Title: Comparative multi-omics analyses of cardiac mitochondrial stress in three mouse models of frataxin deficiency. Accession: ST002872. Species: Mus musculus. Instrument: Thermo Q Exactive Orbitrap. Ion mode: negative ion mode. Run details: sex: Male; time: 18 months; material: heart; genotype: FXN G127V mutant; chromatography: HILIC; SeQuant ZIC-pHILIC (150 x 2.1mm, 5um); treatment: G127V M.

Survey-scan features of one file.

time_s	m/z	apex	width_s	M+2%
8	183.030	1.4e4	12	-
12	289.902	1.7e4	24	-
12	199.061	1.4e4	24	-
12	173.056	1.2e4	7	-
13	119.025	1.6e4	11	-
15	316.921	1.3e4	24	-
15	189.041	1.2e4	16	-
16	121.041	3.9e4	15	-
16	239.067	1.5e4	37	-
16	127.997	1.2e4	27	-
16	159.102	1.2e4	16	-
17	105.038	1.3e4	15	-
17	205.062	1.2e4	8	-
19	174.019	1.4e4	23	-
19	137.010	1.1e4	21	-
20	125.900	2.1e4	23	-
20	167.021	1.2e4	15	-
20	134.897	1.1e4	9	-
23	277.144	1.2e4	16	-
24	116.043	1.5e4	49	-
25	201.113	1.4e4	11	-
27	150.044	1.7e4	8	-
27	219.175	1.2e4	12	-
28	121.041	3.5e4	7	-
28	427.053	1.6e4	19	-
28	303.037	1.5e4	13	-
28	231.087	1.5e4	16	-
28	186.077	1.3e4	9	-
28	131.967	1.3e4	12	-
28	173.057	1.2e4	9	-
29	187.015	1.7e4	12	-
29	104.043	1.1e4	8	-
31	166.993	1.5e4	23	-
31	271.911	1.2e4	11	-
32	157.033	1.9e4	155	-
32	151.008	1.7e4	8	-
33	146.036	1.5e4	84	-
33	119.039	1.2e4	37	-
35	145.025	1.5e4	33	-
35	208.054	1.2e4	17	-
36	125.061	1.8e4	87	-
36	106.981	1.6e4	23	-
36	218.046	1.5e4	9	-
36	153.038	1.4e4	8	-
36	193.014	1.4e4	5	-
36	94.005	1.4e4	11	-
36	128.018	1.3e4	28	-
36	203.035	1.2e4	7	-
36	112.082	1.1e4	17	-
37	121.041	3.4e4	20	-
37	195.077	1.4e4	17	-
37	189.040	1.4e4	15	-
37	199.097	1.3e4	45	-
38	127.998	1.4e4	52	-
38	125.007	1.2e4	12	-
40	177.048	1.8e4	11	-
40	151.007	1.7e4	21	-
40	122.036	1.5e4	24	-
40	183.030	1.3e4	32	-
40	228.051	1.2e4	36	-
42	156.049	1.4e4	20	-
42	117.075	1.3e4	21	-
42	174.019	1.3e4	9	-
42	146.908	1.3e4	28	-
42	201.040	1.2e4	8	-
42	178.998	1.2e4	7	-
42	74.033	1.1e4	15	-
44	199.061	1.4e4	11	-
44	204.041	1.1e4	50	-
45	177.048	1.8e4	9	-
45	145.999	1.6e4	70	-
45	151.021	1.5e4	32	-
45	193.050	1.5e4	53	-
46	289.902	1.6e4	44	-
46	112.020	1.3e4	33	-
46	193.025	1.2e4	23	-
48	109.000	4.9e4	57	-
48	112.048	2.6e4	37	-
48	193.014	1.5e4	70	-
48	201.113	1.5e4	19	-
48	138.067	1.5e4	46	-
48	277.144	1.4e4	57	-
48	225.040	1.4e4	9	-
48	144.992	1.3e4	12	-
48	162.077	1.3e4	16	-
49	128.031	2.9e4	33	-
49	187.051	1.3e4	28	-
50	187.072	1.7e4	92	-
52	166.993	1.4e4	48	-
53	132.057	1.5e4	34	-
54	149.989	8.7e4	19	-
54	121.041	3.3e4	8	-
54	393.093	1.9e4	61	-
54	119.025	1.8e4	17	-
54	151.008	1.7e4	61	-
54	160.999	1.6e4	70	-
54	148.999	1.5e4	26	-
54	123.003	1.4e4	50	-
54	169.834	1.2e4	16	-
54	178.998	1.1e4	8	-
56	128.030	2.6e4	64	-
56	183.077	1.6e4	57	-
56	110.044	1.4e4	11	-
56	269.248	1.3e4	11	-
56	207.041	1.2e4	54	-
56	202.051	1.1e4	11	-
57	107.008	1.5e4	44	-
57	189.019	1.5e4	12	-
57	172.958	1.2e4	11	-
57	119.030	1.2e4	28	-
57	320.841	1.1e4	11	-
58	141.019	5.4e4	8	-
58	177.048	1.8e4	9	-
58	431.047	1.3e4	23	-
58	169.014	1.3e4	28	-
58	137.010	1.2e4	20	-
60	151.021	1.7e4	53	-
60	149.977	1.6e4	19	-
60	218.046	1.6e4	13	-
60	209.045	1.5e4	24	-
60	106.041	1.5e4	29	-
60	239.067	1.5e4	25	-
60	181.014	1.4e4	11	-
60	76.012	1.3e4	32	-
60	201.040	1.2e4	8	-
61	125.900	2.1e4	48	-
61	173.035	1.4e4	65	-
61	167.021	1.3e4	12	-
61	189.040	1.3e4	49	-
61	427.053	1.2e4	23	-
62	109.009	4.0e4	13	-
62	112.048	2.5e4	38	-
62	109.010	1.6e4	11	-
62	159.102	1.4e4	20	-
64	110.001	4.5e4	153	-
64	119.025	1.5e4	5	-
64	160.025	1.3e4	13	-
64	224.056	1.2e4	16	-
65	150.044	1.8e4	13	-
66	151.008	1.6e4	8	-
66	199.134	1.5e4	29	-
66	96.987	1.2e4	9	-
68	149.977	1.7e4	5	-
68	112.020	1.2e4	15	-
69	149.989	7.8e4	32	-
69	169.014	1.1e4	7	-
70	177.047	1.7e4	39	-
70	269.248	1.1e4	7	-
72	141.019	5.0e4	12	-
72	121.041	3.0e4	11	-
72	131.967	1.2e4	19	-
73	128.018	1.5e4	31	-
73	162.982	1.4e4	53	-
73	141.038	1.3e4	11	-
73	112.083	1.1e4	12	-
74	395.089	1.7e4	55	-
74	154.037	1.6e4	24	-
74	234.098	1.5e4	32	-
74	110.044	1.2e4	12	-
74	143.021	1.2e4	15	-
77	187.015	1.5e4	60	-
77	144.992	1.3e4	29	-
77	137.044	1.1e4	12	-
80	109.034	1.8e4	25	-
80	151.021	1.7e4	60	-
80	119.025	1.4e4	13	-
81	121.041	3.5e4	25	-
81	128.040	2.9e4	35	-
81	177.048	2.0e4	38	-
81	157.014	1.8e4	48	-
81	135.003	1.5e4	62	-
82	156.049	1.4e4	39	-
84	232.046	1.9e4	92	-
85	170.011	1.6e4	37	-
85	218.046	1.3e4	23	-
85	225.040	1.3e4	11	-
85	112.020	1.1e4	9	-
85	117.075	1.1e4	25	-
86	225.911	1.4e4	33	-
88	83.014	1.3e4	44	-
90	109.001	4.2e4	24	-
90	128.031	2.4e4	29	-
90	205.062	1.3e4	15	-
90	204.041	1.2e4	17	-
90	106.041	1.2e4	17	-
92	199.061	1.5e4	53	-
92	169.014	1.5e4	23	-
93	112.047	2.5e4	44	-
93	194.906	1.2e4	5	-
94	149.988	9.2e4	47	-
94	109.001	4.7e4	83	-
94	393.093	1.7e4	29	-
94	116.043	1.5e4	29	-
94	122.036	1.5e4	25	-
94	187.051	1.2e4	28	-
94	89.022	1.2e4	16	-
96	125.900	1.6e4	38	-
96	183.066	1.3e4	40	-
97	92.928	5.9e4	86	-
97	100.012	1.4e4	16	-
97	152.884	1.3e4	44	-
97	130.060	1.3e4	19	-
98	179.902	1.8e4	96	-
98	74.962	1.6e4	74	-
98	205.071	1.3e4	17	-
98	191.021	1.3e4	15	-
98	119.039	1.2e4	12	-
98	249.061	1.1e4	12	-
98	222.937	1.1e4	16	-
100	119.025	1.5e4	23	-
100	148.999	1.3e4	7	-
100	199.097	1.3e4	9	-
100	145.025	1.1e4	19	-
100	88.012	1.1e4	7	-
101	132.982	1.1e4	11	-
102	154.022	1.7e4	82	-
104	149.947	2.5e4	19	-
104	150.044	2.4e4	8	-
104	174.020	1.5e4	49	-
104	213.067	1.4e4	12	-
104	150.887	1.3e4	43	-
104	223.020	1.3e4	15	-
104	216.030	1.2e4	11	-
105	109.007	9.6e4	8	-
105	177.032	2.4e4	9	-
105	151.008	1.5e4	14	-
105	195.077	1.3e4	19	-
105	138.028	1.3e4	9	-
105	175.040	1.1e4	9	-
106	112.988	2.1e4	14	-
106	209.045	1.6e4	21	-
106	159.102	1.5e4	36	-
106	234.098	1.1e4	11	-
108	747.517	2.4e4	6	-
108	817.501	1.8e4	5	-
109	695.311	7.8e4	9	-
109	745.502	2.1e4	5	-
109	194.906	1.8e4	22	-
109	143.021	1.3e4	25	-
110	241.056	2.0e4	20	-
110	545.047	1.9e4	9	-
110	166.040	1.9e4	10	-
110	127.034	1.6e4	106	-
110	132.900	1.6e4	65	-
110	154.037	1.3e4	21	-
111	864.574	3.7e4	8	-
111	481.034	3.3e4	11	-
111	167.837	3.3e4	36	-
111	762.506	1.9e4	8	-
111	187.051	1.2e4	13	-
113	410.221	4.5e4	9	-
113	223.028	3.7e4	27	-
113	437.240	3.4e4	11	-
113	885.548	3.3e4	8	-
113	368.976	3.0e4	9	-
113	525.111	2.7e4	9	-
113	888.575	2.6e4	5	-
113	150.004	1.9e4	65	-
113	166.993	1.6e4	13	-
114	461.099	8.9e4	11	-
114	403.306	8.0e4	11	-
114	293.180	7.9e4	11	-
114	412.966	7.2e4	10	-
114	417.022	4.4e4	10	-
114	169.834	4.3e4	28	-
114	599.401	3.4e4	11	-
114	125.007	1.3e4	14	-
115	640.400	1.0e5	9	-
115	541.359	9.5e4	14	-
115	313.078	9.3e4	19	-
115	473.218	7.6e4	13	-
115	279.163	3.7e4	10	-
115	135.031	2.7e4	49	-
115	79.956	2.1e4	5	-
116	531.303	6.9e4	8	-
116	353.010	5.1e4	8	-
116	401.027	3.4e4	8	-
116	309.174	3.1e4	10	-
116	305.140	2.7e4	10	-
116	96.959	2.5e4	8	-
116	886.551	1.9e4	6	-
116	177.048	1.7e4	16	-
116	106.041	1.6e4	10	-
118	553.285	7.0e4	9	-
118	445.199	3.3e4	13	-
118	327.233	2.5e4	14	-
118	171.831	1.8e4	27	-
118	137.010	1.4e4	54	-
119	323.106	8.7e4	14	-
119	279.127	7.6e4	9	-
119	237.117	4.3e4	6	-
119	347.151	3.6e4	10	-
119	325.103	3.0e4	11	-
119	137.967	1.6e4	50	-
120	425.276	1.1e5	13	-
120	303.233	6.5e4	14	-
120	281.248	4.6e4	18	-
120	333.074	4.4e4	9	-
120	121.041	3.5e4	32	-
120	349.130	3.2e4	11	-
120	146.013	2.7e4	88	-
120	240.059	2.5e4	25	-
120	211.134	2.2e4	9	-
120	107.008	1.4e4	10	-
121	301.217	3.2e4	13	-
121	182.930	2.7e4	22	-
121	269.248	2.3e4	45	-
121	277.217	2.3e4	9	-
123	279.233	7.6e4	15	-
123	269.122	4.7e4	9	-
123	191.108	2.4e4	10	-
123	166.062	1.7e4	23	-
123	194.989	1.5e4	11	-
124	368.174	7.4e4	10	-
124	281.143	4.6e4	9	-
124	367.233	4.4e4	10	-
124	341.155	4.2e4	10	-
124	253.217	3.4e4	16	-
124	275.201	2.5e4	9	-
125	112.023	2.5e4	32	-
125	251.201	2.4e4	11	-
125	140.072	1.5e4	88	-
127	144.965	8.3e4	8	-
127	247.170	7.1e4	10	-
127	249.186	6.6e4	10	-
127	447.134	4.8e4	14	-
127	269.212	4.7e4	21	-
127	146.988	4.3e4	5	-
127	319.228	2.1e4	10	-
127	119.039	1.4e4	27	-
127	199.072	1.4e4	43	-
127	138.039	1.4e4	9	-
127	207.030	1.4e4	13	-
127	195.030	1.3e4	15	-
128	274.979	8.2e4	9	-
128	149.977	1.8e4	190	-
128	154.993	1.7e4	9	-
128	125.044	1.5e4	21	-
128	151.021	1.4e4	30	-
128	138.028	1.3e4	15	-
129	225.186	8.6e4	10	-
129	267.196	6.0e4	13	-
129	154.026	4.7e4	65	-
129	237.186	4.5e4	12	-
129	297.243	3.5e4	18	-
129	225.062	3.1e4	14	-
129	293.212	2.2e4	13	-
129	253.093	1.5e4	33	-
129	229.181	1.2e4	6	-
130	149.988	8.6e4	107	-
130	582.377	7.1e4	19	-
130	295.228	5.8e4	13	-
130	213.186	5.4e4	13	-
130	243.196	3.2e4	13	-
130	233.046	3.2e4	8	-
130	277.144	1.8e4	40	-
130	145.062	1.7e4	66	-
130	164.046	1.5e4	8	-
130	154.034	1.3e4	22	-
130	119.030	1.3e4	39	-
132	293.176	7.2e4	12	-
132	109.000	4.3e4	31	-
132	221.155	2.8e4	9	-
132	211.170	2.2e4	6	-
132	237.150	2.2e4	16	-
132	265.181	1.7e4	10	-
132	689.359	1.6e4	5	-
132	645.333	1.6e4	6	-
132	309.171	1.5e4	9	-
133	561.312	2.0e4	10	-
133	601.307	1.9e4	10	-
133	100.985	1.7e4	88	-
134	274.112	2.7e4	8	-
134	271.228	2.1e4	12	-
134	150.044	1.7e4	12	-
134	100.012	1.2e4	17	-
136	517.286	2.8e4	10	-
136	404.015	1.8e4	5	-
136	202.014	1.7e4	149	-
136	225.040	1.3e4	8	-
137	163.999	1.9e4	201	-
137	125.061	1.6e4	83	-
137	279.973	1.4e4	5	-
138	215.165	1.1e5	13	-
138	185.154	7.8e4	12	-
138	554.346	5.6e4	22	-
138	195.139	5.1e4	9	-
138	473.260	2.9e4	10	-
138	201.149	2.9e4	10	-
138	244.138	2.0e4	7	-
138	204.924	1.6e4	54	-
138	277.976	1.5e4	5	-
138	82.030	1.3e4	40	-
138	179.902	1.3e4	13	-
138	127.034	1.3e4	35	-
139	109.000	4.6e4	84	-
139	138.031	4.5e4	11	-
139	177.032	3.1e4	33	-
139	154.993	1.7e4	176	-
139	107.008	1.4e4	21	-
